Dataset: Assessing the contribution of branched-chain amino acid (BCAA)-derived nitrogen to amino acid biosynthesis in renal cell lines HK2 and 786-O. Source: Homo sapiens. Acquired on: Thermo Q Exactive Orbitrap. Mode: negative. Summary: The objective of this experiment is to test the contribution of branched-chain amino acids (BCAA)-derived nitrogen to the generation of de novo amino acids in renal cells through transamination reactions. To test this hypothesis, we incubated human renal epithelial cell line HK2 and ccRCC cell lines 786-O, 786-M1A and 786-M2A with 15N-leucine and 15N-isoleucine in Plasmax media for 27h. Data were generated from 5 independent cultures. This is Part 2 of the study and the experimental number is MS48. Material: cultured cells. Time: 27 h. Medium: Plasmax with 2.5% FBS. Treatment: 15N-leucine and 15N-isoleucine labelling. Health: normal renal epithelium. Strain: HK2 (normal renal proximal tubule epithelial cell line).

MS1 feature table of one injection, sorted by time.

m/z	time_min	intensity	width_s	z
134.985	18.24	1.3e5	95	-
144.111	18.24	1.1e5	29	-
107.934	18.26	3.8e5	9	-
100.989	18.26	9.8e4	10	-
364.872	18.26	8.1e4	50	-
311.891	18.26	7.3e4	72	-
367.881	18.28	1.2e5	24	-
347.885	18.30	1.2e5	33	-
405.845	18.30	6.4e4	27	-
160.935	18.30	6.3e4	44	-
612.795	18.32	1.0e5	24	-
140.965	18.34	1.7e5	60	-
115.003	18.34	7.3e4	30	-
102.056	18.36	2.1e5	144	-
145.123	18.36	1.9e5	144	-
458.827	18.36	6.5e4	20	-
138.019	18.38	4.7e5	18	-
344.876	18.38	8.5e4	54	-
417.855	18.38	6.2e4	22	-
101.981	18.40	2.5e5	94	-
93.001	18.40	2.4e5	160	-
397.858	18.40	9.4e4	46	-
129.092	18.45	5.2e5	15	-
115.003	18.45	5.8e4	8	-
306.076	18.45	5.7e4	88	-
95.980	18.51	2.9e5	256	-
125.900	18.51	2.0e5	14	-
76.970	18.51	1.7e5	20	-
129.092	18.53	5.0e5	14	-
125.900	18.57	2.0e5	20	-
101.024	18.62	1.6e5	76	-
157.123	18.68	9.1e5	26	-
80.012	18.68	4.6e5	14	-
107.050	18.72	1.2e5	176	-
115.003	18.72	7.4e4	5	-
172.957	18.75	1.0e6	22	-
129.092	18.75	5.0e5	20	-
134.961	18.75	2.2e5	52	-
116.959	18.79	7.3e5	20	-
85.029	18.79	2.2e5	53	-
76.970	18.79	1.7e5	16	-
117.928	18.79	1.3e5	50	-
162.960	18.81	7.9e5	22	-
146.024	18.81	1.8e5	166	-
219.164	18.81	7.2e4	23	-
78.919	18.86	1.4e5	42	-
115.003	18.88	6.8e4	14	-
172.957	18.97	1.1e6	5	-
80.917	19.01	1.8e5	55	-
125.900	19.01	1.6e5	22	-
291.894	19.05	9.7e4	98	-
219.164	19.05	7.4e4	48	-
115.003	19.07	7.8e4	13	-
157.123	19.12	9.2e5	19	-
96.977	19.14	2.1e5	171	-
76.970	19.14	1.7e5	11	-
121.029	19.18	6.6e5	66	-
96.960	19.20	9.6e4	200	-
500.813	19.20	8.1e4	86	-
129.092	19.22	5.0e5	23	-
125.900	19.26	1.6e5	16	-
115.003	19.31	7.1e4	14	-
172.957	19.39	1.0e6	8	-
76.970	19.42	1.8e5	21	-
361.864	19.42	5.8e4	41	-
156.942	19.48	1.1e6	25	-
146.965	19.48	6.4e5	75	-
129.092	19.48	5.1e5	7	-
117.928	19.50	2.0e5	62	-
272.882	19.50	1.9e5	110	-
172.957	19.52	1.0e6	16	-
125.900	19.52	1.5e5	6	-
78.919	19.57	1.7e5	47	-
129.092	19.59	4.8e5	13	-
115.003	19.59	7.9e4	5	-
157.123	19.61	8.5e5	16	-
125.900	19.63	1.4e5	5	-
118.918	19.63	7.2e4	36	-
105.936	19.68	6.0e5	73	-
80.917	19.68	2.0e5	43	-
125.899	19.74	1.5e5	19	-
134.961	19.76	2.9e5	69	-
85.029	19.76	2.0e5	10	-
78.919	19.76	1.7e5	34	-
156.942	19.78	9.8e5	25	-
152.927	19.83	7.4e4	155	-
85.029	19.89	2.0e5	36	-
142.917	19.98	1.7e5	103	-
308.882	19.98	6.9e4	99	-
125.900	20.02	1.5e5	33	-
140.919	20.02	1.4e5	143	-
157.123	20.06	8.9e5	14	-
76.970	20.09	1.7e5	13	-
129.092	20.19	5.0e5	29	-
156.942	20.24	1.0e6	12	-
98.024	20.24	2.3e5	14	-
388.833	20.24	6.3e4	142	-
172.957	20.26	9.4e5	22	-
157.123	20.26	8.7e5	13	-
130.050	20.26	7.8e4	275	-
129.092	20.31	5.0e5	4	-
76.970	20.33	1.5e5	9	-
129.092	20.35	5.1e5	13	-
115.003	20.35	7.5e4	13	-
144.975	20.39	5.7e5	8	-
125.900	20.39	1.3e5	14	-
94.964	20.41	1.4e5	186	-
76.970	20.43	1.6e5	5	-
118.009	20.46	1.4e5	218	-
157.123	20.48	8.5e5	5	-
134.961	20.48	2.9e5	48	-
146.024	20.48	1.6e5	8	-
322.861	20.48	6.3e4	102	-
98.024	20.52	2.4e5	21	-
76.970	20.52	1.7e5	14	-
168.960	20.52	1.2e5	131	-
115.003	20.52	8.2e4	21	-
190.918	20.54	1.0e5	137	-
157.123	20.56	8.5e5	9	-
154.959	20.61	7.8e4	151	-
172.957	20.63	8.3e5	9	-
172.970	20.63	1.8e5	174	-
165.019	20.65	2.9e5	224	-
191.019	20.65	1.6e5	199	-
125.900	20.65	1.4e5	15	-
120.972	20.67	4.2e5	141	-
85.029	20.67	1.9e5	18	-
164.939	20.67	1.1e5	135	-
147.030	20.67	5.8e4	31	-
129.092	20.71	5.0e5	24	-
162.959	20.73	9.1e5	5	-
122.967	20.73	8.6e5	5	-
166.957	20.73	7.6e5	5	-
195.905	20.73	6.6e5	9	1
188.939	20.73	5.9e5	5	-
117.928	20.73	4.1e5	5	-
206.949	20.73	3.4e5	5	-
143.915	20.73	2.4e5	168	-
192.911	20.73	2.1e5	5	-
114.934	20.73	1.9e5	5	-
85.029	20.73	1.8e5	10	-
196.903	20.73	1.7e5	6	-
99.926	20.73	1.5e5	148	-
125.900	20.73	1.3e5	5	-
204.913	20.73	1.3e5	6	-
118.926	20.73	1.1e5	6	-
96.988	20.73	1.0e5	6	-
134.894	20.73	8.9e4	7	-
139.975	20.73	8.8e4	5	-
272.921	20.73	8.8e4	5	-
172.916	20.73	8.5e4	5	-
244.905	20.73	7.8e4	9	-
102.990	20.73	5.7e4	21	-
157.123	20.76	8.3e5	10	-
120.972	20.76	4.1e5	49	-
129.055	20.76	1.8e5	308	-
148.961	20.76	6.6e4	122	-
146.024	20.80	1.7e5	17	-
76.970	20.80	1.5e5	9	-
144.975	20.82	5.7e5	26	-
262.144	20.84	7.8e4	39	-
157.123	20.89	8.5e5	7	-
134.961	20.89	2.9e5	22	-
172.957	20.91	9.2e5	5	-
125.900	20.91	1.5e5	14	-
76.970	20.93	1.6e5	9	-
256.890	20.93	1.3e5	133	-
98.024	20.99	2.3e5	23	-
146.024	20.99	1.6e5	12	-
80.917	21.01	2.1e5	31	-
129.092	21.04	5.2e5	14	-
255.900	21.08	6.0e4	150	-
172.957	21.10	1.1e6	12	-
105.936	21.10	5.3e5	24	-
78.919	21.10	1.8e5	53	-
80.917	21.14	2.4e5	12	-
284.267	21.14	5.7e4	13	-
157.123	21.18	8.5e5	6	-
129.092	21.18	5.2e5	12	-
96.977	21.18	2.0e5	218	-
85.029	21.21	1.9e5	14	-
146.965	21.23	7.7e5	22	-
76.970	21.25	1.7e5	37	-
157.123	21.27	8.9e5	12	-
142.917	21.27	2.1e5	61	-
80.917	21.34	2.6e5	9	-
235.121	21.34	9.9e4	23	-
144.975	21.36	5.2e5	34	-
129.092	21.36	5.0e5	17	-
85.029	21.36	2.0e5	9	-
78.919	21.38	2.3e5	18	-
146.965	21.40	9.3e5	9	-
140.919	21.40	1.9e5	89	-
157.123	21.47	8.7e5	7	-
138.019	21.51	5.0e5	174	-
80.917	21.58	2.4e5	119	-
107.934	21.60	5.5e5	5	-
78.919	21.60	2.0e5	12	-
142.917	21.60	1.9e5	61	-
157.123	21.62	9.0e5	9	-
